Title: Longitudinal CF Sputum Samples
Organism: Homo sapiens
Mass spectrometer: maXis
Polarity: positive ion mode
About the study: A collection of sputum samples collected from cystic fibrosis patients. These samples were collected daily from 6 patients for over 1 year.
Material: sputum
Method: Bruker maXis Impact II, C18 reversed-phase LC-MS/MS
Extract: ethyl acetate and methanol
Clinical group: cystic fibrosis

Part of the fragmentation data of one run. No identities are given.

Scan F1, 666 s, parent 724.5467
149.1396 / 0.044
164.0077 / 0.119
184.0740 / 0.632
185.0761 / 0.090
337.2741 / 0.226
363.2856 / 0.093
364.2693 / 0.074
366.2558 / 0.043
393.1876 / 0.045
540.4686 / 0.107
541.4724 / 0.059
664.4644 / 0.104
666.4962 / 0.066
668.5013 / 0.049
669.4481 / 0.054
681.4827 / 0.074
722.5515 / 1.000
724.5559 / 0.210

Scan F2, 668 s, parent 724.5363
146.9866 / 0.242
164.0094 / 0.159
184.0753 / 1.000
185.0792 / 0.138
305.2857 / 0.119
337.2804 / 0.269
361.2735 / 0.128
363.3028 / 0.196
390.2751 / 0.096
540.4764 / 0.218
541.4758 / 0.131
545.4459 / 0.125
664.4745 / 0.261
666.4882 / 0.126
668.5025 / 0.177
679.4600 / 0.107
722.5515 / 0.513
724.5299 / 0.096

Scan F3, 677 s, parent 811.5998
146.9830 / 0.158
184.0732 / 1.000
185.0768 / 0.043
207.9993 / 0.049
337.2719 / 0.046
339.2851 / 0.031
602.5247 / 0.042
605.5560 / 0.029
624.5084 / 0.074
627.5291 / 0.066
748.4922 / 0.093
749.4888 / 0.047
750.5082 / 0.031
751.5280 / 0.062
807.5563 / 0.096
808.5703 / 0.082
809.5845 / 0.064
811.6005 / 0.042

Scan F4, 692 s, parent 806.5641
86.1013 / 0.073
146.9823 / 0.815
164.9901 / 0.080
184.0741 / 0.499
269.2232 / 0.060
337.2725 / 0.058
361.2723 / 0.249
465.2277 / 0.070
601.5156 / 0.225
602.5152 / 0.112
623.4968 / 0.786
624.5010 / 0.378
625.5012 / 0.090
627.5314 / 0.069
747.4905 / 0.557
748.4935 / 0.340
751.5133 / 0.070
806.5611 / 1.000

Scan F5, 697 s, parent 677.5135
177.0927 / 0.112
177.1190 / 0.098
184.0746 / 1.000
187.0247 / 0.074
207.2113 / 0.086
251.1288 / 0.102
253.2426 / 0.076
275.0541 / 0.079
297.2747 / 0.081
377.2608 / 0.102
407.2125 / 0.084
435.2881 / 0.216
478.3450 / 0.077
485.3889 / 0.080
551.3677 / 0.099
621.3884 / 0.078
659.4960 / 0.097
673.3148 / 0.081

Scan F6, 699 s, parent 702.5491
86.0962 / 0.043
123.1165 / 0.050
163.1608 / 0.042
184.0737 / 1.000
184.1179 / 0.037
185.0749 / 0.039
255.1229 / 0.043
275.1229 / 0.032
290.2103 / 0.038
333.1974 / 0.035
334.2083 / 0.043
337.2740 / 0.121
339.2874 / 0.120
356.0766 / 0.035
374.0773 / 0.048
561.4820 / 0.033
641.4609 / 0.035
702.5497 / 0.052

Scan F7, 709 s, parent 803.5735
133.1033 / 0.100
146.9811 / 0.172
184.0736 / 1.000
185.0801 / 0.156
361.2749 / 0.463
362.2776 / 0.100
444.3239 / 0.093
446.3461 / 0.183
484.2852 / 0.083
602.5200 / 0.086
619.4728 / 0.089
623.5038 / 0.438
663.5645 / 0.083
665.5826 / 0.106
747.5005 / 0.309
748.4961 / 0.155
760.5298 / 0.083
801.5432 / 0.085

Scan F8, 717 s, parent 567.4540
86.0988 / 0.118
109.1034 / 0.092
132.1161 / 0.112
172.0827 / 0.120
247.2392 / 0.093
282.2744 / 0.080
282.2948 / 0.112
311.3173 / 0.141
350.3816 / 0.254
365.3328 / 0.118
408.3641 / 1.000
409.3659 / 0.235
410.3621 / 0.123
419.3338 / 0.107
464.4405 / 0.423
521.4504 / 0.079
550.4273 / 0.167
567.4487 / 0.640

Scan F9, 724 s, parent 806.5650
146.9817 / 0.273
184.0720 / 0.435
337.2683 / 0.061
361.2690 / 0.141
390.3061 / 0.059
446.3304 / 0.060
467.2476 / 0.075
601.5143 / 0.165
602.5217 / 0.076
623.4947 / 0.596
624.5005 / 0.303
625.5236 / 0.095
747.4955 / 0.552
748.4984 / 0.408
749.4891 / 0.065
751.5306 / 0.065
803.5757 / 0.070
806.5641 / 1.000

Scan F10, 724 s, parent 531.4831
101.0614 / 0.051
123.0435 / 0.051
179.1087 / 0.047
195.1233 / 0.038
284.2639 / 0.044
284.8094 / 0.033
285.1247 / 0.049
358.2729 / 0.037
363.1593 / 0.045
473.3612 / 0.034
513.5085 / 0.132
514.5132 / 0.073
531.4828 / 1.000

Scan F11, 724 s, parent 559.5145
124.0508 / 0.074
129.0712 / 0.065
152.1517 / 0.088
158.9773 / 0.127
160.9745 / 0.110
169.1627 / 0.066
221.1076 / 0.104
228.2580 / 0.075
237.1051 / 0.134
263.2402 / 0.086
275.0347 / 0.163
284.2928 / 0.086
325.1544 / 0.081
377.2569 / 0.092
401.3081 / 0.068
403.3318 / 0.060
443.3471 / 0.061
559.5140 / 1.000

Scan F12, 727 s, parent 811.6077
146.9838 / 0.360
179.1829 / 0.079
184.0749 / 1.000
185.0778 / 0.117
602.5198 / 0.069
624.5104 / 0.064
625.5137 / 0.070
627.5350 / 0.190
628.5334 / 0.064
722.4762 / 0.063
748.5016 / 0.097
749.4915 / 0.090
751.5243 / 0.159
755.5121 / 0.074
807.5781 / 0.103
808.5858 / 0.125
809.5762 / 0.064
811.5993 / 0.131
